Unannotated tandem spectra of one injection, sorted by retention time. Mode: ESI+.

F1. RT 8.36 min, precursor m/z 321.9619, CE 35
#mz  intensity
277.929  1000

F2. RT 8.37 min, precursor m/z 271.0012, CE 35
#mz  intensity
147.087  334
158.173  229
211.232  160
227.094  159
229.150  333
229.980  530
242.746  216
251.965  199
253.047  1000
255.052  184

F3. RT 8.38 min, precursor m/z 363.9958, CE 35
#mz  intensity
151.930  218
273.730  462
301.929  553
303.944  295
317.953  223
319.822  1000
321.194  160
328.109  390
346.141  837
346.897  428

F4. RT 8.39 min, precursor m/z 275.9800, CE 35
#mz  intensity
147.106  254
186.009  688
203.947  468
214.140  321
230.013  1000
231.937  220
234.198  199
235.051  249
247.984  301
258.129  582

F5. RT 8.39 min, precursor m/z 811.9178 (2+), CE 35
#mz  intensity
666.249  107
680.241  465
680.940  147
722.809  124
736.837  1000
737.578  321
788.307  160
789.046  96
793.690  85
1165.538  178

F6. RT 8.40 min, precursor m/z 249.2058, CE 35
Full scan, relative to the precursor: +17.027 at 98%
#mz  intensity
115.030  365
117.073  133
173.029  1000
174.935  67
230.935  115

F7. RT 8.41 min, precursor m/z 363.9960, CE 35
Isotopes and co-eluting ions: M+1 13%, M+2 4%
#mz  intensity
217.184  79
258.215  79
274.057  1000
282.246  134
302.111  129
303.998  501
315.999  98
317.749  192
319.876  823
345.737  619

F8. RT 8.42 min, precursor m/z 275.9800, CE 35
#mz  intensity
186.034  257
187.119  94
204.100  190
214.067  86
230.066  1000
231.850  120
234.940  173
248.238  138
257.310  239
258.051  744

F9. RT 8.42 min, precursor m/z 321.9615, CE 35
#mz  intensity
277.960  1000

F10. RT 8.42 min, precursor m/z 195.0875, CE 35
#mz  intensity
138.101  1000
177.149  177

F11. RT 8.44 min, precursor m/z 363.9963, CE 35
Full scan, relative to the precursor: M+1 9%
#mz  intensity
152.150  186
260.083  165
274.125  783
302.080  237
304.087  306
320.003  1000
323.189  243
328.065  366
334.087  218
346.025  466

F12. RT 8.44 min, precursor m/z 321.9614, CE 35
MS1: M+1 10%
#mz  intensity
277.914  1000

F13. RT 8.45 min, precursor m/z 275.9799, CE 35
#mz  intensity
186.102  341
204.005  243
214.023  133
229.942  1000
232.028  109
234.136  125
235.021  102
247.173  80
248.115  251
258.046  386

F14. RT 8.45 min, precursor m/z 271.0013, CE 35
#mz  intensity
146.996  226
211.158  125
215.169  146
225.201  169
227.074  130
229.274  319
230.049  780
235.034  129
243.144  94
253.200  1000

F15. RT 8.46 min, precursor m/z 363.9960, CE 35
#mz  intensity
152.065  213
214.189  73
230.094  135
273.984  1000
302.141  116
303.979  251
320.078  791
333.750  89
346.007  528
347.208  77

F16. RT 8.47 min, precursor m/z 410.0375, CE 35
#mz  intensity
275.889  268
317.902  177
320.099  125
341.982  1000
347.864  133
363.950  349
365.426  213
386.790  266
391.293  261
392.029  361

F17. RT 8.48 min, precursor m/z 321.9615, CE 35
#mz  intensity
277.980  1000

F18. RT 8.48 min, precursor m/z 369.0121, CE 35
#mz  intensity
249.053  322
260.974  346
278.876  1000
308.918  157
351.045  121
352.982  42

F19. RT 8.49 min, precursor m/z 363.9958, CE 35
#mz  intensity
152.043  241
229.876  251
273.952  1000
302.072  317
304.094  450
317.976  301
319.924  977
331.362  355
345.088  439
346.050  566

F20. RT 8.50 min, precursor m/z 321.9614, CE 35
#mz  intensity
278.019  1000

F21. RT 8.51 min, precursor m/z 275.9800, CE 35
#mz  intensity
185.960  278
201.090  89
204.011  198
211.893  104
213.961  114
215.223  83
229.936  775
235.068  119
248.001  155
257.811  1000

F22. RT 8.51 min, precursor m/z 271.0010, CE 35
#mz  intensity
201.116  116
211.124  194
225.068  144
227.152  246
229.208  280
230.047  1000
234.860  111
242.978  113
253.174  942
254.925  120

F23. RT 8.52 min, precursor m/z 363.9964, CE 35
#mz  intensity
152.185  179
230.138  219
273.997  920
301.993  286
303.907  223
319.249  273
320.162  1000
322.974  147
345.179  211
345.914  461

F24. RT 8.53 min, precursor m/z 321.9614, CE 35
#mz  intensity
277.946  1000

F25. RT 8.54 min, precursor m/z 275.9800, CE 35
#mz  intensity
165.043  71
185.913  368
204.004  148
212.069  139
214.062  184
230.056  1000
232.015  204
234.916  237
257.311  315
257.979  568

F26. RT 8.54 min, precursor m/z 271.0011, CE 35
#mz  intensity
172.996  111
187.062  82
224.061  110
225.068  150
227.121  198
230.071  411
235.206  86
253.189  1000
254.124  82
255.083  105

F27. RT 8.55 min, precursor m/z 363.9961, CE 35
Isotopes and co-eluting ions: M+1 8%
#mz  intensity
152.093  143
257.916  126
274.057  724
300.133  127
304.065  192
316.248  116
319.310  158
320.017  1000
333.970  115
346.155  498

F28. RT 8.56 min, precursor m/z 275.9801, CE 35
#mz  intensity
185.997  376
203.949  253
214.043  118
229.900  1000
232.054  134
234.112  115
235.076  150
248.020  314
252.795  151
258.167  449

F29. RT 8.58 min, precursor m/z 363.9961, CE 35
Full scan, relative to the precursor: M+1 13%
#mz  intensity
230.110  269
244.932  210
273.957  749
301.945  600
304.007  173
317.699  255
319.329  348
320.114  756
345.872  1000
358.901  172

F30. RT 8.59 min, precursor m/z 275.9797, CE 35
#mz  intensity
185.894  421
204.058  261
214.069  162
229.930  1000
235.078  257
248.093  164
252.784  158
257.254  315
258.125  775
266.896  102

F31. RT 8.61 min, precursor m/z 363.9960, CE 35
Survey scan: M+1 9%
#mz  intensity
217.244  188
273.153  128
274.028  913
303.889  268
316.178  178
320.027  1000
336.061  113
340.775  168
345.942  887
349.107  208

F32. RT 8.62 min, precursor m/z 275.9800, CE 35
#mz  intensity
185.947  299
191.130  78
203.889  134
214.020  221
229.957  1000
232.239  81
233.261  77
234.139  67
234.939  157
247.963  196

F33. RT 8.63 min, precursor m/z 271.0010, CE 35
#mz  intensity
175.147  82
197.199  80
211.089  194
213.071  74
225.106  104
226.739  202
230.096  1000
243.109  115
253.162  548
255.093  90

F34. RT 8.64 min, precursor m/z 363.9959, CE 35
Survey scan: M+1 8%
#mz  intensity
256.075  185
266.090  208
274.028  942
291.308  181
301.923  165
304.021  256
319.188  175
320.014  1000
345.845  941
355.153  126

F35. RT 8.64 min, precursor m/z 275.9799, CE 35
#mz  intensity
186.014  446
203.982  91
212.140  193
214.160  122
229.951  1000
231.858  97
235.002  235
248.098  166
257.313  311
258.051  426

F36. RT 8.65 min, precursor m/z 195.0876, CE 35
#mz  intensity
138.093  1000
177.129  172

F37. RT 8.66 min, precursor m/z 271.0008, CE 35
#mz  intensity
147.176  230
155.172  81
211.159  107
225.066  90
227.285  93
230.075  702
252.216  196
253.078  1000
254.785  144
261.940  106

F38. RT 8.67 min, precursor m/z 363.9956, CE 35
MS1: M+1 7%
#mz  intensity
230.112  233
255.909  188
274.060  488
299.968  190
302.014  417
303.975  343
318.041  384
320.032  905
327.899  206
345.917  1000

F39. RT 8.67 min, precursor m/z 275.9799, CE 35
#mz  intensity
186.117  370
203.825  289
213.999  223
230.101  1000
231.915  448
235.041  404
248.104  225
255.207  182
257.239  750
257.983  755

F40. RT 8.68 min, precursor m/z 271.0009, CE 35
#mz  intensity
136.061  141
147.172  218
197.055  76
211.198  125
225.016  152
226.983  172
228.165  70
230.090  1000
243.082  110
253.170  792

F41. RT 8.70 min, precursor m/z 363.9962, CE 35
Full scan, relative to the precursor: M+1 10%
#mz  intensity
273.854  532
284.196  393
290.120  285
297.001  248
303.995  469
317.896  319
319.355  846
320.106  319
345.222  494
346.081  1000

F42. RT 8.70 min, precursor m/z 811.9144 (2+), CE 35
#mz  intensity
666.290  119
680.258  500
681.053  219
723.011  141
736.796  1000
737.500  390
788.470  203
802.234  107
1165.495  168
1222.586  95

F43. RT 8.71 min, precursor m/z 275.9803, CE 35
#mz  intensity
185.961  437
203.979  135
214.167  304
230.001  1000
232.086  226
235.086  475
248.014  295
257.266  272
258.011  485
260.205  127

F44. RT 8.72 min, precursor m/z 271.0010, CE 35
#mz  intensity
155.120  117
173.076  98
215.259  190
225.127  142
226.975  395
229.222  401
230.078  1000
243.202  116
252.258  245
253.194  875

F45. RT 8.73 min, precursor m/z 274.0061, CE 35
#mz  intensity
151.152  132
185.961  471
203.948  305
229.206  177
230.026  1000
234.983  390
247.920  481
257.065  294
257.971  800
266.790  237

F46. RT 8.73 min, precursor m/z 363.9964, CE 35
#mz  intensity
217.105  193
273.198  223
274.012  323
304.014  344
315.996  176
317.924  277
319.282  240
320.014  1000
345.245  178
346.107  386

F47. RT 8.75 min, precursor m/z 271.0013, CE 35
#mz  intensity
147.152  196
211.151  149
215.051  77
225.071  117
227.091  89
228.023  96
230.035  1000
252.192  162
253.110  695
255.034  108

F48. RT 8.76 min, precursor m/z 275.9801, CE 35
#mz  intensity
185.987  258
204.074  268
230.077  1000
232.007  551
232.938  328
234.952  630
248.077  418
248.770  300
257.210  903
258.107  974

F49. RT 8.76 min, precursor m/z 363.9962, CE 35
#mz  intensity
152.074  315
274.006  406
302.123  284
303.991  429
317.710  341
319.398  237
320.066  833
333.849  156
335.943  235
345.965  1000

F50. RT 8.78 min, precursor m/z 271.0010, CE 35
#mz  intensity
224.999  74
227.094  53
229.950  1000
252.017  53
253.071  369
255.003  43

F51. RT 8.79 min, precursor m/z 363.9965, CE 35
#mz  intensity
258.038  252
273.970  611
304.071  639
305.968  260
318.014  235
320.193  751
334.174  288
336.178  414
345.174  493
346.020  1000

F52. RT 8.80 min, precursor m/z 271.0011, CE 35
#mz  intensity
147.148  155
173.136  66
211.170  103
225.142  103
229.057  126
229.977  1000
242.835  133
252.235  129
253.144  491
255.033  92

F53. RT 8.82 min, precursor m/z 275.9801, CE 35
#mz  intensity
191.115  176
204.110  464
209.944  172
230.079  971
231.239  174
234.027  209
234.990  345
255.280  170
257.162  575
257.958  1000

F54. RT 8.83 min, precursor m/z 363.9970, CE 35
#mz  intensity
274.040  503
296.939  213
314.230  308
318.908  276
319.915  1000
322.961  368
341.312  257
345.394  752
346.199  462
349.035  403

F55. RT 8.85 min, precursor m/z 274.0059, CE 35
#mz  intensity
149.187  163
204.088  187
213.994  476
229.990  745
231.887  286
248.034  467
255.143  149
257.170  734
257.991  1000
260.897  194

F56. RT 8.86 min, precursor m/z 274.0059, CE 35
#mz  intensity
186.895  149
189.038  245
217.165  273
227.985  369
230.096  289
232.004  127
232.983  335
246.127  413
255.120  1000
256.105  849

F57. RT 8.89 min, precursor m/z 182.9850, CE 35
#mz  intensity
141.993  1000

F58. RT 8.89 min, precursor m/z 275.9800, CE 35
#mz  intensity
185.978  256
203.832  313
214.038  232
230.146  500
231.919  393
234.240  230
235.003  534
247.957  507
257.312  1000
257.985  711

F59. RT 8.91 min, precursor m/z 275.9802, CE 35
#mz  intensity
186.076  324
212.163  246
227.799  152
230.072  655
232.051  163
233.921  232
234.929  711
248.015  238
257.293  474
258.112  1000

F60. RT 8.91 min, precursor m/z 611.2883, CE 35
#mz  intensity
195.104  139
366.141  128
397.221  436
398.230  995
399.237  197
437.125  147
448.188  431
449.215  1000
450.184  175
578.227  294

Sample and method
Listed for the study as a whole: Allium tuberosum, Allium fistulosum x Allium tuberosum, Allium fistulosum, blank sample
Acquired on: LTQ-FT (Thermo Fisher Scientific)
Run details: organism: Allium fistulosum; tissue: leaf; cultivar: Nissatonegi
Title: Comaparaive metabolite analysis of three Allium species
